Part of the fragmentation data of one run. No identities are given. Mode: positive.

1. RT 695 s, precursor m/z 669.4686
Low abundance [<5%]: 311.2949 | Less abundant [5-25%]: 90.9758 158.9631 226.9505 603.4856 667.1132 667.4464 667.7915 | Abundant [>25%]: 601.4828 602.4866

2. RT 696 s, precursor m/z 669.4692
Low abundance [<5%]: 90.9774 311.2936 613.4890 667.1071 | Less abundant [5-25%]: 158.9643 226.9500 603.4875 667.4496 667.7901 | Abundant [>25%]: 601.4821 602.4858

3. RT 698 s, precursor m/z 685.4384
Low abundance [<5%]: 216.9227 226.9515 549.4504 614.4786 | Abundant [>25%]: 685.4388

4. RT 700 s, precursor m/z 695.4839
Less abundant [5-25%]: 158.9644 226.9507 317.8811 629.5054 | Abundant [>25%]: 627.5007 628.5033

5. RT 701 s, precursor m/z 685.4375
Abundant [>25%]: 685.4371

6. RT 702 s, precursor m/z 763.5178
Low abundance [<5%]: 102.0732 495.2724 | Less abundant [5-25%]: 158.9644 226.9506 627.4939 628.4963 639.5017 | Abundant [>25%]: 101.0716

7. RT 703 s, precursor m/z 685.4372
Abundant [>25%]: 685.4371

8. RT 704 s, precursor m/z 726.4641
Less abundant [5-25%]: 687.4443 | Abundant [>25%]: 685.4372 686.4408

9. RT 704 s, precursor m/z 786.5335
Low abundance [<5%]: 122.0961 495.2729 551.3351 607.3903 | Less abundant [5-25%]: 123.0915 125.0841 | Abundant [>25%]: 124.0873

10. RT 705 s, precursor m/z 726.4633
Low abundance [<5%]: 589.4837 | Less abundant [5-25%]: 687.4436 | Abundant [>25%]: 685.4380 686.4409

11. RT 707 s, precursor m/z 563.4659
Low abundance [<5%]: 561.4087 | Abundant [>25%]: 563.4651

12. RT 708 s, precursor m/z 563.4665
Less abundant [5-25%]: 560.5176 | Abundant [>25%]: 563.4656

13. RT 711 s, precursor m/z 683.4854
Less abundant [5-25%]: 617.5032 | Abundant [>25%]: 615.4980 616.5005

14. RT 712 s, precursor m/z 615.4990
Abundant [>25%]: 615.4977 615.5801

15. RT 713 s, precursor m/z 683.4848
Low abundance [<5%]: 90.9768 | Less abundant [5-25%]: 617.5063 | Abundant [>25%]: 615.4971 616.5013

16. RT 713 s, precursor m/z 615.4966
Abundant [>25%]: 615.4974 615.5806

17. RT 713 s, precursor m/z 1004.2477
Less abundant [5-25%]: 1003.1430 | Abundant [>25%]: 1003.2467 1004.2445

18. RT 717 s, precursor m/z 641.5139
Low abundance [<5%]: 641.4305 | Abundant [>25%]: 641.5129

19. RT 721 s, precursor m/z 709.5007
Low abundance [<5%]: 90.9777 706.4762 706.8238 707.1659 | Less abundant [5-25%]: 643.5195 | Abundant [>25%]: 641.5121 642.5161

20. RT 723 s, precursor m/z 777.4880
Less abundant [5-25%]: 615.5127 643.5187 | Abundant [>25%]: 641.5116 642.5144

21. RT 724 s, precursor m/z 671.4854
Low abundance [<5%]: 668.5341 | Less abundant [5-25%]: 605.5054 | Abundant [>25%]: 603.4982 604.5014

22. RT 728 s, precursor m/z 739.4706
Low abundance [<5%]: 158.9629 | Less abundant [5-25%]: 605.5022 668.5344 737.5177 | Abundant [>25%]: 603.4968 604.4998

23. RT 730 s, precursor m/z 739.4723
Low abundance [<5%]: 158.9646 606.5070 667.5284 | Less abundant [5-25%]: 605.5016 668.5315 | Abundant [>25%]: 603.4967 604.5016

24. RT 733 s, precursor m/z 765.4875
Low abundance [<5%]: 226.9525 641.5162 694.5460 763.5016 763.8420 | Less abundant [5-25%]: 158.9644 631.5204 | Abundant [>25%]: 629.5135 630.5162

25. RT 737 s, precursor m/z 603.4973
Low abundance [<5%]: 601.5220 | Abundant [>25%]: 603.4972

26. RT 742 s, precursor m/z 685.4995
Low abundance [<5%]: 619.5187 | Abundant [>25%]: 617.5125 618.5137

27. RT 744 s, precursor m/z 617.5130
Low abundance [<5%]: 415.9866 | Less abundant [5-25%]: 540.0098 558.0179 615.5801 | Abundant [>25%]: 617.5126

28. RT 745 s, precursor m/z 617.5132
Low abundance [<5%]: 393.9732 413.9692 415.9748 455.9880 476.0050 477.9912 558.0141 | Less abundant [5-25%]: 540.0055 615.5773 | Abundant [>25%]: 617.5147

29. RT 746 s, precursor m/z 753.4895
Low abundance [<5%]: 158.9652 | Less abundant [5-25%]: 619.5186 | Abundant [>25%]: 617.5117 618.5154

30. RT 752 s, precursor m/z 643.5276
Abundant [>25%]: 643.5286

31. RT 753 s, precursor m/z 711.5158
Low abundance [<5%]: 90.9776 | Less abundant [5-25%]: 645.5363 | Abundant [>25%]: 643.5279 644.5314

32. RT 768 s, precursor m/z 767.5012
Less abundant [5-25%]: 633.5341 643.5226 763.8476 764.1768 764.5198 764.8476 | Abundant [>25%]: 631.5273 632.5311

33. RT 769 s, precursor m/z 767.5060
Low abundance [<5%]: 644.5286 | Less abundant [5-25%]: 633.5316 643.5286 763.8498 764.1740 764.5076 | Abundant [>25%]: 631.5268 632.5316

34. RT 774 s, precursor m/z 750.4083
Less abundant [5-25%]: 712.3819 | Abundant [>25%]: 709.3792 710.3857 711.3785

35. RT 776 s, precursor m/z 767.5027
Low abundance [<5%]: 90.9766 226.9527 634.5292 763.8824 765.5228 | Less abundant [5-25%]: 633.5375 | Abundant [>25%]: 631.5276 632.5289

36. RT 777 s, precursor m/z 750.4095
Low abundance [<5%]: 693.3518 713.3911 | Less abundant [5-25%]: 712.3833 | Abundant [>25%]: 709.3809 710.3844 711.3821

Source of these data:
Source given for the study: food metagenome
MS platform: maXis
Preparation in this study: Ethanol-water (19:1) extraction using FoodOmics protocol; sulfadimethoxine internal standard; C18 reverse-phase UHPLC; Bruker maXis Impact HD, ESI positive, MS and MS/MS.
Strain: conventional ground beef
Extract: ethanol-water (19:1)
Method: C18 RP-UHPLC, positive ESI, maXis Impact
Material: ground meat
Title: Sytem wide MS class 2018 Food group 1 meat
Keywords: meat, food, GFOP
MassIVE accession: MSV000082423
